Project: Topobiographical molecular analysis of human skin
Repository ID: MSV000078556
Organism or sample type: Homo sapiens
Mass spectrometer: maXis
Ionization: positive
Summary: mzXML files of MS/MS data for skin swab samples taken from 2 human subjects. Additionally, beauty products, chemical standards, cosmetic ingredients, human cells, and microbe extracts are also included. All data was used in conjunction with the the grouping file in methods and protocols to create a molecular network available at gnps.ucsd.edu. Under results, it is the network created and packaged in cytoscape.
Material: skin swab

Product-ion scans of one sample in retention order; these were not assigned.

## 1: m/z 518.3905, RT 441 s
          MZ       height
=========================
     133.087           62
     283.263         1000
     284.267          192
     285.271           34
     509.849          305
     510.351          177
     510.853           57
     512.328          232
     512.828          110

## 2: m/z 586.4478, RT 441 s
          MZ       height
=========================
     133.088          115
     283.263         1000
     284.267          179
     311.296          100
     577.905          235
     578.403          100
     578.907           61
     580.375           69
     584.401           72
     584.478          111

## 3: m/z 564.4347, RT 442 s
          MZ       height
=========================
     133.087          109
     177.112           43
     283.263         1000
     284.266          239
     285.269           64
     377.213           43
     555.892          272
     556.389          208
     558.367           90
     562.886           31

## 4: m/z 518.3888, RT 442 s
          MZ       height
=========================
     283.263         1000
     284.268          203
     285.268           70
     509.848          368
     510.348          166
     510.848           66
     512.328          143
     512.828           60
     513.326           39
     513.826           46

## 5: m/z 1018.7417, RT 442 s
          MZ       height
=========================
      97.105           76
     133.087          104
     233.167           74
     283.263         1000
     284.272          132
     311.292           96
     818.857           69
     935.587           76
     936.594           81
     937.602           79

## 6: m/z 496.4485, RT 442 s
          MZ       height
=========================
     133.087           91
     239.233           49
     274.136           63
     283.177           57
     283.263         1000
     284.267          199
     296.154           64
     479.392          175
     480.397           49
     488.335           43

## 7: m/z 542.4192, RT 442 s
          MZ       height
=========================
     133.087           49
     283.263         1000
     284.266          161
     285.269           52
     533.877          193
     534.379          187
     534.878           78
     536.355          157
     536.857           40
     540.443           40

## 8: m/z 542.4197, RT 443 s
          MZ       height
=========================
     177.109           57
     283.263         1000
     284.267          200
     415.341           38
     533.876          377
     534.377          228
     534.881           67
     536.354          124
     536.853           42
     540.408           42

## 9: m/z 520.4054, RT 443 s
          MZ       height
=========================
     133.085           98
     283.262         1000
     284.266          297
     509.847           54
     511.864          345
     512.369          182
     512.824           74
     512.869           98
     514.347          101
     514.840           74

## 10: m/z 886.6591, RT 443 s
          MZ       height
=========================
     283.262         1000
     284.265          154
     311.291           43
     371.232           37
     635.333           42
     869.589          110
     870.587           44

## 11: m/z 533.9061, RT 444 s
          MZ       height
=========================
     133.086          160
     283.264         1000
     284.265          247
     295.686           90
     299.005           77
     342.237           73
     524.020          107
     530.839          173
     531.331           87
     531.978           90

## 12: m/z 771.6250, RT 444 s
          MZ       height
=========================
     115.111          274
     159.140           64
     173.153         1000
     174.153           79
     231.195          639
     233.175          103
     289.240          131
     291.214           74
     348.280           74
     525.824           77

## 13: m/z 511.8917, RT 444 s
          MZ       height
=========================
     221.132           45
     274.178           42
     276.156           42
     283.263         1000
     284.266          240
     285.260           56
     298.177           45
     485.811           42
     509.248          102
     509.330           55

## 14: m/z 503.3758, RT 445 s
          MZ       height
=========================
     221.138          133
     283.262         1000
     284.268          279
     285.271           66
     492.326          312
     492.829          234
     493.333           75
     500.841          557
     501.344          470
     501.846           98

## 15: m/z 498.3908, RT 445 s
          MZ       height
=========================
     133.085           45
     283.263         1000
     284.267          160
     489.852          302
     490.352          168
     491.355           44
     492.328          145
     492.831          117
     493.329           34

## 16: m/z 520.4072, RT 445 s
          MZ       height
=========================
     133.086          148
     283.264         1000
     284.264          333
     333.184           78
     511.864          380
     512.320          129
     512.363          204
     512.865           84
     514.345          243
     514.845          106

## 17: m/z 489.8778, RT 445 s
          MZ       height
=========================
     133.089           35
     151.101           41
     283.264         1000
     284.267          113
     391.344          275
     392.346           86
     408.367          228
     409.369           68
     413.322          222
     488.327           47

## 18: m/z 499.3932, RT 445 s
          MZ       height
=========================
     133.085           97
     166.089           35
     177.111           70
     188.102           37
     239.236           69
     283.263         1000
     284.266          200
     285.270           34
     490.347           36

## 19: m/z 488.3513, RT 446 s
          MZ       height
=========================
     195.128           86
     221.137           86
     283.263         1000
     284.266          179
     296.159           61
     309.188           77
     353.211           59
     391.340          712
     392.347          156
     397.236           61

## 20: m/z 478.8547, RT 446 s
          MZ       height
=========================
     283.263         1000
     284.266          202
     467.839          156
     468.341           87
     468.841           62
     470.315          321
     470.817          157
     471.321           40
     476.351          142
     476.854           84

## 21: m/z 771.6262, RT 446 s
          MZ       height
=========================
     115.112          317
     117.092          141
     133.086           91
     173.153         1000
     174.158          128
     175.133          223
     231.194          647
     233.175          134
     289.240          230
     347.279          134

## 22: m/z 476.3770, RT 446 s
          MZ       height
=========================
     283.262         1000
     284.266          297
     285.270           70
     467.839          511
     468.340          230
     468.840           61
     469.333           56
     470.314          345
     470.819          223
     471.313           76

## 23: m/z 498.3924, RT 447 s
          MZ       height
=========================
     133.084          101
     221.149           85
     239.236           79
     283.262         1000
     284.270          163
     489.852          242
     490.354          175
     492.331          296
     492.824          138
     496.413           87

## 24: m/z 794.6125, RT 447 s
          MZ       height
=========================
     145.066          108
     233.192          132
     234.204          164
     283.263         1000
     284.268          140
     311.290          156
     331.205          136
     505.339          120
     790.612          316
     791.617          184

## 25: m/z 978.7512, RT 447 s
          MZ       height
=========================
     259.119          111
     283.262         1000
     284.266          334
     467.273          120
     492.069          111
     712.200          107
     768.895          116
     895.607          130
     941.438          107
     975.664          111

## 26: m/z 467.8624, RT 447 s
          MZ       height
=========================
     133.090           77
     221.145           87
     283.264         1000
     284.267          158
     295.065           74
     329.235           84
     339.100           74
     349.224           74
     391.340          122
     465.826           80

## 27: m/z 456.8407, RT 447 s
          MZ       height
=========================
     239.239           86
     283.263         1000
     284.267          220
     445.826          158
     446.323          151
     448.301          300
     448.806          152
     449.308          105
     454.837          117
     455.191          109

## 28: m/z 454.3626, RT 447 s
          MZ       height
=========================
     218.100          118
     283.263         1000
     284.267          184
     329.187          123
     437.819          115
     445.824          258
     446.326          167
     448.304          455
     448.810          137
     452.398          118

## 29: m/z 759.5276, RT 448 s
          MZ       height
=========================
     124.078          351
     283.263          442
     284.263          597
     311.298         1000
     312.296          611
     503.246          572
     504.249          416
     753.010          403
     755.525          364
     757.526          390

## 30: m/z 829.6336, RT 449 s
          MZ       height
=========================
     133.086          115
     177.114           76
     221.136           56
     283.264         1000
     284.266          166
     309.192           53
     311.292           67
     353.216           66
     415.340          115
     416.342           59

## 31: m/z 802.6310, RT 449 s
          MZ       height
=========================
     283.263         1000
     284.267          221
     285.269           40
     311.301           39
     785.564          150
     786.561           74

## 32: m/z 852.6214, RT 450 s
          MZ       height
=========================
     141.104          394
     283.266         1000
     284.264          637
     285.271          485
     325.273          500
     595.331          834
     630.411          394
     711.324          379
     848.621          818
     849.626          864

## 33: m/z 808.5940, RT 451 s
          MZ       height
=========================
     134.092          234
     201.115          306
     283.263          360
     284.264          442
     551.304          595
     553.302          280
     788.580          306
     804.594         1000
     805.545          252
     805.610          315

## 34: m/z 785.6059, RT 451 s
          MZ       height
=========================
     133.084          321
     177.114          177
     221.138          165
     283.263         1000
     284.267          371
     311.295          219
     479.784          105
     727.487           97
     775.010          135
     782.502          105

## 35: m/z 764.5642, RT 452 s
          MZ       height
=========================
     283.261          905
     284.263         1000
     285.278          619
     463.266          524
     480.743          476
     507.276          762
     743.537          492
     760.585          508
     761.524          556
     761.578          809

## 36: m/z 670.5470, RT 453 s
          MZ       height
=========================
      99.080           83
     224.072           83
     283.262         1000
     284.268          436
     311.292          109
     545.425          129
     589.446          102
     590.435           89
     653.485          412
     654.491          280

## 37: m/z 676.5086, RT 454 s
          MZ       height
=========================
     135.086          300
     171.140          255
     283.266          333
     311.291          489
     337.107          455
     365.135         1000
     372.245          289
     631.929          255
     672.513          355
     673.515          367

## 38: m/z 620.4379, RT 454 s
          MZ       height
=========================
     129.091           98
     257.197           98
     297.917           98
     502.822           94
     523.422          337
     524.421          122
     540.450         1000
     541.446          294
     542.467          180
     545.400          122

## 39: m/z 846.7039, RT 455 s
          MZ       height
=========================
     173.152          750
     208.062          542
     231.199          854
     283.266          729
     311.287          667
     367.747          625
     481.375          542
     612.898          583
     829.625          562
     830.614         1000

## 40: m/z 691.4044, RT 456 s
          MZ       height
=========================
     133.085          191
     265.105          201
     283.112          206
     368.266          138
     371.164          143
     457.296          138
     571.418         1000
     572.425          169
     572.859          153
     611.470          153

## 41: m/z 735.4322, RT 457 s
          MZ       height
=========================
     139.083          168
     175.131          175
     233.178          175
     240.082          182
     265.102          217
     340.214          203
     615.442         1000
     616.456          364
     617.453          287
     634.462          301

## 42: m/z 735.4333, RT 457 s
          MZ       height
=========================
     173.153          163
     212.131          156
     233.180          146
     283.115          174
     615.445         1000
     616.451          267
     633.455          184
     634.456          170
     635.463          174
     655.500          222

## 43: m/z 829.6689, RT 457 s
          MZ       height
=========================
     101.097          170
     115.111          461
     159.139          269
     173.154         1000
     174.156          240
     231.196          734
     289.239          410
     309.276          354
     310.284          210
     347.277          218

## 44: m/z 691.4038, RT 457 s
          MZ       height
=========================
     234.182          248
     239.086          352
     309.129          264
     367.282          280
     373.181          280
     571.421         1000
     572.424          416
     573.424          264
     590.437          400
     611.471          280

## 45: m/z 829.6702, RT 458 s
          MZ       height
=========================
     115.112          185
     117.091          111
     173.154         1000
     174.156          155
     175.132           70
     231.196          395
     233.172          137
     289.239          150
     291.214           69
     463.369           74

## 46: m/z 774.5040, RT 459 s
          MZ       height
=========================
     113.060           96
     529.093           86
     568.082           83
     633.446           79
     659.471           99
     677.482         1000
     678.483          603
     679.494          116
     757.457           93
     769.474           79

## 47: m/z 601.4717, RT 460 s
          MZ       height
=========================
     117.091          595
     124.083          524
     291.212          595
     329.753          667
     338.273          547
     352.270          547
     595.415          595
     598.490          976
     599.440          857
     599.493         1000

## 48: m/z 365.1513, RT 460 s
          MZ       height
=========================
     105.031         1000
     327.087          905

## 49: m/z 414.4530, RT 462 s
          MZ       height
=========================
     107.068          377
     175.134          178
     183.098          131
     233.177          178
     317.310          173
     378.405          131
     396.420         1000
     397.421          246
     412.245          136
     412.297          168

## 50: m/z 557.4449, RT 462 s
          MZ       height
=========================
     102.069          288
     133.090          322
     221.136          391
     285.009          368
     299.061          425
     317.716          288
     548.900         1000
     549.402          598
     551.377          310
     555.172          414

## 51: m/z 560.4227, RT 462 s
          MZ       height
=========================
     133.085          156
     169.192          142
     548.901          278
     549.411          161
     550.406          181
     551.390          200
     557.411          473
     557.915         1000
     558.362          146
     558.418          566

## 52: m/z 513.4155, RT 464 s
          MZ       height
=========================
     133.084          177
     342.801           93
     357.330           93
     503.881          124
     504.874         1000
     505.373          371
     505.870          202
     507.353          396
     507.851          118
     510.404           95

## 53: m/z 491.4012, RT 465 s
          MZ       height
=========================
     124.080          135
     133.086          352
     221.139          170
     370.733          196
     482.863          987
     483.361         1000
     483.868          230
     484.801          122
     485.337          604
     485.843          257

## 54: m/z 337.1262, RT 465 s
          MZ       height
=========================
     107.068          800
     243.067          800
     245.170          960
     257.981          840
     321.156         1000

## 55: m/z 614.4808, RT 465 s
          MZ       height
=========================
     133.086         1000
     189.103          421
     216.137          474
     295.690          404
     402.326          386
     605.937          789
     606.432          614
     610.552          386
     611.404          579
     612.495          859

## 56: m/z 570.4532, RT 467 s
          MZ       height
=========================
     111.121          201
     124.078          201
     133.086          252
     177.115          273
     222.141          223
     438.098          201
     561.910         1000
     562.409          525
     562.912          237
     568.449          446

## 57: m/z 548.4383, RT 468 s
          MZ       height
=========================
     133.086          337
     177.111          254
     415.266          195
     417.241          231
     525.288          195
     539.895          994
     540.396         1000
     540.901          284
     542.388          331
     542.879          249

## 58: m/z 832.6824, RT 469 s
          MZ       height
=========================
     133.086          470
     309.188          392
     318.174          451
     336.207          431
     371.213          412
     815.606         1000
     816.606          510
     817.632          451
     819.216          470
     830.556          412

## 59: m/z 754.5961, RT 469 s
          MZ       height
=========================
     115.077           87
     115.112          107
     117.091          157
     173.153           90
     231.197          211
     737.492          101
     751.572         1000
     752.076          801
     752.576          337
     753.075           98

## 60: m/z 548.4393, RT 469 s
          MZ       height
=========================
     102.068          128
     133.085          246
     177.109          190
     406.268          133
     525.291          142
     539.894         1000
     540.392          483
     540.893          322
     542.369          209
     543.374          256
